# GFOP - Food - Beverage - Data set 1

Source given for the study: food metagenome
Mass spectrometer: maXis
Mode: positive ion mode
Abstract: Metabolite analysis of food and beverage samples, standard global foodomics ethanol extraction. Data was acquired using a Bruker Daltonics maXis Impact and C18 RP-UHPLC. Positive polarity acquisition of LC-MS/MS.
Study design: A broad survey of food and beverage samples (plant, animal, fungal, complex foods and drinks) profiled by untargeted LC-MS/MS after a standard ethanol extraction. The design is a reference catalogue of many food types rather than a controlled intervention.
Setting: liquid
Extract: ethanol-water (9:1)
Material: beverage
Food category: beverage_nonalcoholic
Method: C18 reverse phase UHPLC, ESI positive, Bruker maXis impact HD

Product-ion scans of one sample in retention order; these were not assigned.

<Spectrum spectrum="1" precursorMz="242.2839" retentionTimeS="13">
<MZ>84.961 116.987 126.972 135.000 144.983 154.968 162.994 163.991 164.993 172.977 174.976 181.006 182.962 184.963 190.988 191.991 192.985 200.974 201.974 202.971 218.950 218.984 219.984 220.980 242.285</MZ>
<intensity>5 5 13 8 21 9 56 8 18 15 6 4 15 5 54 20 19 29 12 11 6 100 30 34 4</intensity>
</Spectrum>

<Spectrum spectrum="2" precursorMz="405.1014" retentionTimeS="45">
<MZ>215.016 242.099 243.048 287.113 405.099</MZ>
<intensity>100 6 8 10 39</intensity>
</Spectrum>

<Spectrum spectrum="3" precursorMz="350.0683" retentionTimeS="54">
<MZ>98.013 111.004 120.007 129.017 134.005 139.003 140.021 140.983 143.010 144.008 148.020 153.013 156.999 157.025 157.047 158.995 166.002 167.027 167.999 171.011 177.008 180.018 182.016 189.005 190.030 191.023 203.020 205.003 215.023 217.036 219.032 233.034 235.015 240.040 251.044 295.034</MZ>
<intensity>13 23 36 19 29 52 14 14 47 22 21 64 38 94 20 21 61 15 16 18 25 31 28 30 16 28 100 19 16 29 14 34 13 30 22 21</intensity>
</Spectrum>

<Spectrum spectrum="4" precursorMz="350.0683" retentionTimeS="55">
<MZ>107.019 111.004 120.007 129.017 134.004 134.023 139.003 140.022 143.009 144.007 148.019 153.013 157.001 157.024 157.049 158.023 166.003 167.027 168.000 171.014 173.011 177.007 180.017 182.015 189.004 190.031 191.024 194.019 203.021 205.016 215.022 217.035 233.033 240.039 251.043 295.031</MZ>
<intensity>12 27 33 16 19 18 44 13 45 25 24 53 32 78 22 16 47 13 22 23 14 22 35 25 18 15 24 14 100 31 17 29 22 30 32 14</intensity>
</Spectrum>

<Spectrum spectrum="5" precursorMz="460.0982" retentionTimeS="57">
<MZ>157.049 175.060 185.044 203.055 221.065 243.047 244.051</MZ>
<intensity>12 6 8 6 11 100 6</intensity>
</Spectrum>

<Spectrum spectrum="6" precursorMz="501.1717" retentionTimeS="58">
<MZ>88.040 120.081 166.086 167.089 175.086 200.071 217.097 221.092 235.108 236.111 246.076 247.078 263.102 281.113 282.116</MZ>
<intensity>5 29 85 9 16 22 4 24 40 6 26 4 16 100 17</intensity>
</Spectrum>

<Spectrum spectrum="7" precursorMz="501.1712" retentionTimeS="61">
<MZ>88.040 120.081 166.086 167.090 175.087 200.070 201.073 217.098 221.091 235.107 236.111 245.090 246.075 263.102 281.113 282.116</MZ>
<intensity>5 33 94 10 18 26 4 4 26 43 6 4 27 15 100 18</intensity>
</Spectrum>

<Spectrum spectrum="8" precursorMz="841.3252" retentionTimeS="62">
<MZ>166.086 221.092 235.107 246.076 263.103 281.113 282.116</MZ>
<intensity>14 5 8 7 9 100 17</intensity>
</Spectrum>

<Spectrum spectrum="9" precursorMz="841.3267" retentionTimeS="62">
<MZ>166.086 221.091 235.107 246.075 263.102 281.113 282.116</MZ>
<intensity>17 5 10 7 9 100 15</intensity>
</Spectrum>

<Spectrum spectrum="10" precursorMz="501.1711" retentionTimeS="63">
<MZ>120.081 166.086 167.088 175.086 200.070 221.091 222.096 235.108 236.109 246.077 247.079 263.102 281.113 282.117</MZ>
<intensity>27 85 9 15 19 23 4 37 6 25 4 16 100 17</intensity>
</Spectrum>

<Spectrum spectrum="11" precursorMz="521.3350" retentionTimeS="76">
<MZ>102.093 184.169 302.195 385.268 485.359 486.360</MZ>
<intensity>8 24 7 9 100 29</intensity>
</Spectrum>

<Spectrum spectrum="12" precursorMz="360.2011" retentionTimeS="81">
<MZ>81.071 102.091 120.081 121.067 121.084 123.117 128.108 131.050 159.019 163.076 180.101 181.104 360.202</MZ>
<intensity>8 100 82 7 6 32 10 5 7 8 83 7 30</intensity>
</Spectrum>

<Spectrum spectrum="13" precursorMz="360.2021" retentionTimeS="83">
<MZ>120.081 121.083 163.075 180.102 181.106</MZ>
<intensity>100 11 5 64 9</intensity>
</Spectrum>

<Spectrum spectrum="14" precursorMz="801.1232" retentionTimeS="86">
<MZ>120.080 180.101 622.028 623.033</MZ>
<intensity>9 29 100 13</intensity>
</Spectrum>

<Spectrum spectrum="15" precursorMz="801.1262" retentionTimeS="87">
<MZ>120.081 180.102 181.104 622.029 623.030</MZ>
<intensity>10 29 5 100 13</intensity>
</Spectrum>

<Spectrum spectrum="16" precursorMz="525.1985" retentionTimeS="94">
<MZ>146.058 146.093 172.074 175.079 189.103 190.106 217.098 218.099 228.066 245.091 246.095 263.101 264.108</MZ>
<intensity>4 5 12 6 100 8 96 23 6 68 15 52 5</intensity>
</Spectrum>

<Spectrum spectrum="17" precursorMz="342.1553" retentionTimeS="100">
<MZ>91.054 97.029 99.044 103.058 112.040 120.081 121.066 127.038 130.065 131.050 132.080 133.084 134.097 143.060 144.080 145.050 161.068 162.092 164.106 174.092 180.101 181.103 182.098 186.096 192.101 198.093 202.085 228.102 246.110 258.113 264.123 265.126 306.134 307.137 324.145 325.146</MZ>
<intensity>9 7 5 6 6 72 26 10 10 10 50 6 10 14 17 9 20 22 11 12 44 6 7 7 18 11 29 11 42 14 84 10 100 19 50 7</intensity>
</Spectrum>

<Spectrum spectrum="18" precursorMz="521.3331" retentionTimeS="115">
<MZ>102.092 184.171 302.197 485.358 486.360 487.366</MZ>
<intensity>17 6 10 100 33 8</intensity>
</Spectrum>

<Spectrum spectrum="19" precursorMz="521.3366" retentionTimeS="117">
<MZ>102.093 130.068 175.087 203.082 235.109 245.092 246.093 263.102 264.100 302.198 485.358 486.358</MZ>
<intensity>16 4 16 34 5 100 7 53 4 6 67 18</intensity>
</Spectrum>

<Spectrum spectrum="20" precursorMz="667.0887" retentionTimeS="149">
<MZ>102.093 316.212 317.213 540.000 622.029 623.033</MZ>
<intensity>5 100 16 4 71 16</intensity>
</Spectrum>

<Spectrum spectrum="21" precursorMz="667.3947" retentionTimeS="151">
<MZ>102.091 316.211 317.215 318.218 622.028 623.030</MZ>
<intensity>7 100 17 5 60 8</intensity>
</Spectrum>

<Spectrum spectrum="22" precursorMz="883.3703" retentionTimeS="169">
<MZ>180.101 235.107 260.091 263.102 277.117 295.128 296.131</MZ>
<intensity>17 17 7 4 9 100 16</intensity>
</Spectrum>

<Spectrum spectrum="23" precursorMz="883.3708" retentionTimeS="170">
<MZ>180.101 235.107 260.091 277.118 295.128 296.131</MZ>
<intensity>17 17 7 10 100 16</intensity>
</Spectrum>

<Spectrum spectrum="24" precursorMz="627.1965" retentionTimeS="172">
<MZ>180.100 235.108 290.074 291.065 295.129 296.135 333.080 334.073 351.035 351.086 352.089 610.170 624.029 625.035 627.195</MZ>
<intensity>15 20 6 7 14 7 51 12 5 100 15 12 31 5 20</intensity>
</Spectrum>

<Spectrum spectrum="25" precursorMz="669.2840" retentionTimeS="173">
<MZ>120.082 175.087 180.101 181.104 200.069 217.097 235.107 236.107 245.097 260.091 261.096 263.102 277.117 295.129 296.131 622.025 623.028</MZ>
<intensity>19 6 99 11 13 9 85 7 5 25 8 6 21 100 20 31 5</intensity>
</Spectrum>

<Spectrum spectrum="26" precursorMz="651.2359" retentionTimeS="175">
<MZ>120.079 175.084 180.101 181.105 200.070 217.095 235.107 236.111 245.089 260.090 263.102 277.116 295.127 296.130</MZ>
<intensity>13 6 75 11 8 4 66 8 6 18 5 12 100 15</intensity>
</Spectrum>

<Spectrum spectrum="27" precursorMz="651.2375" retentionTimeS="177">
<MZ>120.080 175.085 180.101 181.105 200.069 217.097 235.107 236.111 245.091 260.091 263.102 277.116 295.127 296.130</MZ>
<intensity>13 8 70 7 10 5 65 10 5 21 7 14 100 14</intensity>
</Spectrum>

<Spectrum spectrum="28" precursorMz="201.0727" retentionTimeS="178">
<MZ>77.040 91.054 95.050 103.055 104.053 105.045 115.053 117.068 127.055 128.058 129.041 129.069 130.061 143.075 144.081 145.062 145.082 146.061 147.062 153.053 154.065 155.060 156.062 157.066 172.078 182.059 199.060</MZ>
<intensity>6 5 9 81 13 23 19 18 16 55 5 25 5 18 26 12 9 14 6 6 100 56 9 18 14 31 7</intensity>
</Spectrum>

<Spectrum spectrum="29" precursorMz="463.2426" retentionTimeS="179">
<MZ>93.071 107.086 108.089 109.101 111.080 120.081 123.116 124.120 133.101 151.112 152.115 163.074 169.123 175.086 180.101 181.102 200.069 217.100 218.079 230.047 235.106 236.109 245.092 248.054 260.088 277.116 291.064 295.128 296.130 333.070 334.070 351.086</MZ>
<intensity>8 42 4 18 6 36 79 8 7 33 5 9 16 18 100 8 30 8 5 5 96 19 4 6 24 11 10 72 11 7 5 14</intensity>
</Spectrum>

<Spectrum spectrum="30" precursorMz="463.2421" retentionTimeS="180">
<MZ>93.070 107.086 120.080 121.064 121.083 123.116 124.121 133.102 151.112 152.114 163.074 169.121 175.087 180.101 181.104 200.069 201.076 217.100 218.082 235.106 236.109 260.091 261.093 263.099 277.115 291.068 295.128 296.131 333.076 334.057 351.087</MZ>
<intensity>7 57 54 8 5 89 7 7 29 7 8 18 28 100 11 30 6 7 4 89 14 25 5 7 14 5 65 8 7 4 13</intensity>
</Spectrum>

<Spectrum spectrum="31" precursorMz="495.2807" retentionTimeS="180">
<MZ>88.039 120.081 121.082 156.137 175.087 180.100 181.103 184.133 185.138 190.085 200.070 200.237 201.160 217.097 235.106 236.111 245.090 260.092 263.103 277.117 295.127 296.129</MZ>
<intensity>4 43 4 35 17 100 9 50 6 5 26 10 8 6 78 12 6 26 7 13 79 14</intensity>
</Spectrum>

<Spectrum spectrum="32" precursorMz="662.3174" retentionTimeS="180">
<MZ>120.080 175.085 180.101 181.104 200.070 217.097 235.106 236.108 245.092 260.091 263.100 277.117 295.128 296.130</MZ>
<intensity>9 6 73 7 10 5 65 8 4 21 7 15 100 14</intensity>
</Spectrum>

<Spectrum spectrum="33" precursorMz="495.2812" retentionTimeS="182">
<MZ>120.081 121.064 156.137 157.140 163.068 175.085 180.101 181.103 184.132 185.136 200.070 200.240 201.160 217.097 218.080 235.107 236.107 245.093 260.089 263.098 277.114 295.127 296.133</MZ>
<intensity>41 4 26 5 5 14 100 13 36 9 21 5 4 7 7 83 8 8 20 6 16 69 9</intensity>
</Spectrum>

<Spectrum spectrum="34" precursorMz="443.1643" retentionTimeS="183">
<MZ>88.041 102.055 120.081 121.066 121.079 130.050 131.045 146.043 148.059 158.042 163.076 166.071 172.057 174.079 176.054 177.060 180.101 181.107 190.068 192.085 200.068 217.097 218.065 219.067 235.106 236.074 237.078 259.107 260.090 277.118 295.125 319.129 337.139 365.133 383.143 443.164</MZ>
<intensity>5 12 55 7 7 16 5 22 13 5 12 8 6 8 82 8 100 12 10 6 21 10 41 7 19 86 12 6 11 22 14 6 20 6 15 14</intensity>
</Spectrum>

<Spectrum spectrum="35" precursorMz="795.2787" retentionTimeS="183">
<MZ>120.080 175.085 180.101 181.105 193.049 194.052 200.071 217.095 235.106 236.110 260.090 263.099 277.118 295.127 296.129 355.100 356.105</MZ>
<intensity>6 4 52 6 91 10 6 5 55 7 20 8 17 100 16 15 4</intensity>
</Spectrum>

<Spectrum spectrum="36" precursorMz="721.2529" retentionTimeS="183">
<MZ>120.081 175.087 180.101 181.104 200.070 235.106 236.110 245.091 260.091 263.103 277.118 295.127 296.132</MZ>
<intensity>11 4 57 6 7 59 7 6 23 9 16 100 13</intensity>
</Spectrum>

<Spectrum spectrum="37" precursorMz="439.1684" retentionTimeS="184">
<MZ>88.040 102.054 112.039 120.080 121.068 128.037 130.049 146.043 148.057 154.050 158.045 163.073 166.069 172.064 174.074 175.085 176.055 180.101 181.104 190.071 192.084 200.060 217.097 218.065 235.106 236.074 259.108 260.090 277.117 295.129 337.139 365.134 373.136 383.143</MZ>
<intensity>7 13 5 72 5 5 15 18 17 5 7 7 4 4 10 6 71 100 6 11 8 18 6 34 28 97 8 16 22 19 15 6 4 11</intensity>
</Spectrum>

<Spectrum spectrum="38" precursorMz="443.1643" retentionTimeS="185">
<MZ>102.055 120.080 121.064 128.033 130.050 131.036 131.046 146.044 148.059 158.046 163.073 166.070 172.060 174.074 175.085 176.054 177.057 180.102 181.104 190.071 192.085 200.062 217.097 218.064 219.069 235.107 236.075 237.079 259.105 260.089 277.117 295.127 319.126 337.136 383.146 443.163</MZ>
<intensity>19 76 6 6 20 5 5 34 19 10 7 5 6 7 6 87 7 100 12 16 8 19 5 49 7 14 97 8 8 11 18 13 6 16 13 18</intensity>
</Spectrum>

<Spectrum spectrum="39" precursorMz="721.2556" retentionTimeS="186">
<MZ>120.080 180.101 181.104 200.070 235.107 236.109 260.089 263.102 277.116 295.127 296.133</MZ>
<intensity>11 69 7 7 65 10 21 7 20 100 15</intensity>
</Spectrum>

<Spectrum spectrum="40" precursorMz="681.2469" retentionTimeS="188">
<MZ>120.080 180.101 181.104 235.106 236.109 249.122 263.101 295.127 296.131</MZ>
<intensity>12 43 7 37 5 13 5 100 16</intensity>
</Spectrum>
